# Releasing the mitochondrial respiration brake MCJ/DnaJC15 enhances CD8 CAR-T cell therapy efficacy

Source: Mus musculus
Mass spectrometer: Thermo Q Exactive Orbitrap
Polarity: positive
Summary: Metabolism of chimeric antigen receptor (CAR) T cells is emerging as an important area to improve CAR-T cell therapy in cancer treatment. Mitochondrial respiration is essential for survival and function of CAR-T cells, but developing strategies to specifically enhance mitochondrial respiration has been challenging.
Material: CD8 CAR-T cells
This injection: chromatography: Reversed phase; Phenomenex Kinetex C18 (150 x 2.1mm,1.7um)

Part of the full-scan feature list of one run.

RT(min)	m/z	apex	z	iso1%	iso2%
0.60	370.914	2.0e6	-	-	-
0.60	379.957	2.0e6	-	-	-
0.60	483.909	2.0e6	-	-	-
0.60	273.966	1.8e6	-	-	-
0.60	396.420	1.8e6	-	-	-
0.60	406.936	1.7e6	-	-	-
0.60	407.915	1.6e6	-	-	-
0.60	257.943	1.6e6	-	-	-
0.60	448.928	1.6e6	-	-	-
0.60	458.889	1.5e6	-	-	-
0.60	518.916	1.5e6	-	-	-
0.60	540.916	1.4e6	-	-	-
0.60	379.920	1.4e6	-	-	-
0.60	377.925	1.3e6	-	-	-
0.60	485.942	1.3e6	-	-	-
0.60	300.645	1.2e6	-	-	-
0.61	158.003	1.3e9	1	5	1
0.61	120.024	1.1e8	1	2	-
0.61	148.019	7.7e7	1	3	1
0.61	106.992	4.4e7	-	-	-
0.61	328.946	2.8e7	1	4	2
0.61	273.464	1.8e7	-	-	-
0.61	116.976	1.3e7	-	-	-
0.61	231.980	1.1e7	-	-	-
0.61	220.472	1.0e7	-	-	-
0.61	134.987	7.1e6	-	-	-
0.61	300.951	4.6e6	-	-	-
0.61	217.982	4.6e6	-	-	-
0.61	444.915	4.5e6	-	-	-
0.61	159.000	4.5e6	-	-	-
0.61	296.938	3.9e6	-	-	-
0.61	240.972	3.8e6	-	-	-
0.61	319.941	3.4e6	-	-	-
0.61	190.029	3.2e6	-	-	-
0.61	416.920	3.2e6	-	-	-
0.61	425.962	3.0e6	-	-	-
0.61	366.430	2.8e6	-	-	-
0.61	391.428	2.8e6	-	-	-
0.61	596.906	2.5e6	-	-	-
0.61	384.912	2.5e6	-	-	-
